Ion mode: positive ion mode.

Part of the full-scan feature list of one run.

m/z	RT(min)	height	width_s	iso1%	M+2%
700.676	15.60	2.2e1	16	-	-
622.625	15.61	5.9e1	3	-	-
644.624	15.61	4.1e1	5	-	-
674.659	15.61	3.7e1	13	-	-
649.654	15.61	3.1e1	6	-	-
702.697	15.61	2.4e1	6	-	-
495.479	15.61	1.9e1	4	-	-
456.472	15.61	1.4e1	3	-	-
125.977	15.61	1.3e1	6	-	-
438.392	15.61	1.2e1	5	-	-
540.552	15.62	6.2e1	11	-	-
582.600	15.62	5.0e1	13	-	-
482.470	15.62	3.2e1	5	-	-
494.472	15.62	3.0e1	4	-	-
555.579	15.62	2.7e1	7	-	-
518.466	15.62	2.3e1	6	-	-
559.507	15.62	1.3e1	5	-	-
496.497	15.63	3.2e1	5	-	-
712.696	15.63	2.7e1	5	-	-
453.788	15.63	2.5e1	11	-	-
611.506	15.63	1.3e1	4	-	-
548.525	15.64	5.2e1	4	-	-
560.516	15.64	3.9e1	9	-	-
587.538	15.64	2.5e1	3	-	-
927.249	15.64	2.5e1	6	-	-
527.546	15.64	1.9e1	7	-	-
537.520	15.64	3.9e1	5	-	-
142.991	15.64	3.8e1	11	-	-
245.885	15.64	3.6e1	4	-	-
631.606	15.64	2.8e1	5	-	-
182.196	15.64	1.9e1	7	-	-
694.616	15.64	1.4e1	4	-	-
609.613	15.65	3.7e1	6	-	-
643.578	15.65	2.7e1	2	-	-
138.985	15.65	2.1e1	3	-	-
569.464	15.65	1.1e1	4	-	-
149.936	15.65	8.1e0	5	-	-
568.583	15.66	6.1e1	19	-	-
616.587	15.66	4.5e1	3	-	-
498.500	15.66	3.0e1	6	-	-
561.523	15.66	2.8e1	6	-	-
661.653	15.66	2.7e1	4	-	-
544.500	15.66	2.4e1	3	-	-
684.640	15.66	2.4e1	2	-	-
399.311	15.66	2.2e1	4	-	-
657.615	15.66	2.2e1	6	-	-
102.090	15.66	1.4e1	9	-	-
549.522	15.67	3.0e1	4	-	-
619.592	15.67	2.9e1	4	-	-
470.472	15.67	2.0e1	2	-	-
594.592	15.68	5.9e1	3	-	-
407.340	15.68	5.4e1	8	-	-
563.540	15.68	3.7e1	8	-	-
666.690	15.68	3.1e1	3	-	-
146.984	15.68	2.8e1	9	-	-
714.707	15.68	2.1e1	4	-	-
539.536	15.69	3.8e1	7	-	-
484.409	15.69	3.5e1	5	-	-
692.701	15.69	3.2e1	7	-	-
422.314	15.69	2.2e1	7	-	-
478.444	15.69	1.5e1	7	-	-
510.507	15.70	5.0e1	9	-	-
593.591	15.70	4.3e1	4	-	-
658.626	15.70	4.3e1	7	-	-
621.619	15.70	4.0e1	9	-	-
115.969	15.70	3.9e1	4	-	-
600.557	15.70	3.8e1	4	-	-
656.617	15.70	3.3e1	8	-	-
603.565	15.70	3.3e1	9	-	-
700.668	15.70	3.2e1	3	-	-
686.656	15.70	3.0e1	6	-	-
647.637	15.70	3.0e1	11	-	-
575.540	15.70	2.9e1	11	-	-
702.692	15.70	2.9e1	5	-	-
677.673	15.70	2.6e1	7	-	-
645.617	15.70	2.4e1	11	-	-
616.578	15.70	5.3e1	4	-	-
588.553	15.70	5.1e1	9	-	-
652.661	15.70	4.3e1	6	-	-
560.525	15.70	4.0e1	11	-	-
567.577	15.70	3.9e1	8	-	-
186.987	15.70	3.7e1	3	-	-
508.490	15.70	3.5e1	11	-	-
110.017	15.70	1.5e1	7	-	-
528.545	15.71	2.3e1	3	-	-
615.584	15.71	2.1e1	4	-	-
136.025	15.71	1.7e1	5	-	-
628.591	15.72	5.1e1	7	38	-
591.566	15.72	4.2e1	6	-	-
642.597	15.72	3.4e1	3	-	-
651.660	15.72	2.8e1	4	-	-
612.657	15.72	2.5e1	4	-	-
699.662	15.72	1.5e1	3	-	-
717.683	15.72	1.1e1	5	-	-
573.525	15.73	2.8e1	7	-	-
142.990	15.73	2.6e1	3	-	-
667.679	15.73	2.1e1	4	-	-
707.734	15.73	1.6e1	3	-	-
709.674	15.73	1.3e1	5	-	-
610.622	15.74	5.6e1	2	-	-
650.667	15.74	5.3e1	5	-	-
182.966	15.74	4.6e1	2	-	-
563.532	15.74	3.2e1	5	-	-
680.711	15.74	2.8e1	6	-	-
587.531	15.74	2.3e1	4	-	-
708.719	15.74	2.1e1	5	-	-
730.736	15.74	2.0e1	5	-	-
584.639	15.74	1.5e1	3	-	-
703.700	15.74	1.2e1	4	-	-
105.957	15.74	1.0e1	6	-	-
632.621	15.75	5.3e1	8	-	-
605.583	15.75	4.5e1	9	-	-
670.622	15.75	3.9e1	10	64	-
715.209	15.75	2.7e1	6	-	-
496.488	15.75	3.5e1	5	-	-
186.983	15.75	3.4e1	3	-	-
589.549	15.75	3.4e1	6	-	-
138.981	15.75	2.3e1	4	-	-
625.635	15.75	2.2e1	4	-	-
443.346	15.75	1.8e1	6	-	-
572.522	15.76	3.6e1	7	-	-
101.509	15.76	2.3e1	14	-	-
694.729	15.76	2.3e1	11	-	-
630.598	15.77	5.5e1	21	64	-
676.681	15.77	5.2e1	8	-	-
688.670	15.77	3.7e1	7	-	-
706.715	15.77	2.8e1	7	-	-
466.446	15.77	1.5e1	5	-	-
616.586	15.78	5.0e1	5	-	-
579.578	15.78	4.8e1	5	-	-
690.694	15.78	4.0e1	6	-	-
659.644	15.78	3.9e1	7	-	-
661.642	15.78	3.7e1	5	-	-
653.682	15.78	2.9e1	5	-	-
559.500	15.78	2.9e1	3	-	-
407.332	15.78	2.5e1	4	-	-
665.696	15.78	1.8e1	4	-	-
507.480	15.78	1.4e1	7	-	-
141.988	15.79	4.9e1	7	-	-
624.647	15.79	4.8e1	8	-	-
593.578	15.79	4.1e1	5	-	-
649.638	15.79	3.7e1	4	-	-
537.523	15.79	3.5e1	5	-	-
146.981	15.79	3.4e1	7	-	-
612.633	15.79	2.3e1	5	-	-
514.534	15.79	2.2e1	4	-	-
478.455	15.79	1.4e1	5	-	-
610.631	15.80	6.2e1	8	-	-
520.491	15.80	4.4e1	2	-	-
647.625	15.80	3.4e1	3	-	-
494.472	15.80	3.4e1	6	-	-
702.696	15.80	3.1e1	10	-	-
435.365	15.80	8.1e0	4	-	-
228.193	15.80	7.1e0	4	-	-
113.018	15.81	4.3e1	4	-	-
674.663	15.81	4.0e1	12	-	-
146.985	15.81	2.9e1	5	-	-
698.670	15.81	2.3e1	7	-	-
527.531	15.81	1.9e1	6	-	-
531.444	15.81	1.9e1	4	-	-
529.557	15.81	1.5e1	6	-	-
602.568	15.81	6.0e1	8	-	-
664.661	15.81	4.3e1	5	-	-
182.964	15.81	4.2e1	3	-	-
561.518	15.81	3.2e1	8	-	-
629.582	15.81	2.8e1	3	-	-
521.481	15.81	2.6e1	7	-	-
480.463	15.81	2.5e1	4	-	-
385.352	15.81	1.8e1	3	-	-
149.026	15.81	1.5e1	4	-	-
693.732	15.81	1.4e1	5	-	-
335.274	15.81	1.3e1	4	-	-
565.561	15.82	5.1e1	4	-	-
567.571	15.82	4.8e1	28	-	-
668.652	15.82	3.4e1	4	-	-
507.276	15.82	3.3e1	4	-	-
689.689	15.82	2.3e1	3	-	-
399.315	15.82	2.2e1	4	-	-
751.525	15.82	1.2e1	4	-	-
585.615	15.82	1.1e1	5	-	-
648.645	15.83	6.1e1	17	-	-
536.520	15.83	5.8e1	34	-	-
339.350	15.83	3.9e1	6	-	-
186.987	15.83	3.6e1	8	-	-
663.467	15.83	1.8e1	4	-	-
540.446	15.83	1.2e1	5	-	-
100.956	15.83	9.3e0	7	-	-
487.356	15.83	9.1e0	5	-	-
113.964	15.83	8.1e0	3	-	-
638.655	15.84	6.0e1	7	-	-
313.266	15.84	3.8e1	4	-	-
498.493	15.84	3.0e1	3	-	-
556.591	15.84	3.0e1	10	-	-
541.555	15.84	2.9e1	8	-	-
532.492	15.84	2.9e1	18	-	-
245.884	15.84	2.9e1	4	-	-
533.489	15.84	1.8e1	7	-	-
136.020	15.84	1.6e1	9	-	-
286.914	15.84	1.6e1	5	-	-
646.636	15.85	5.4e1	9	-	-
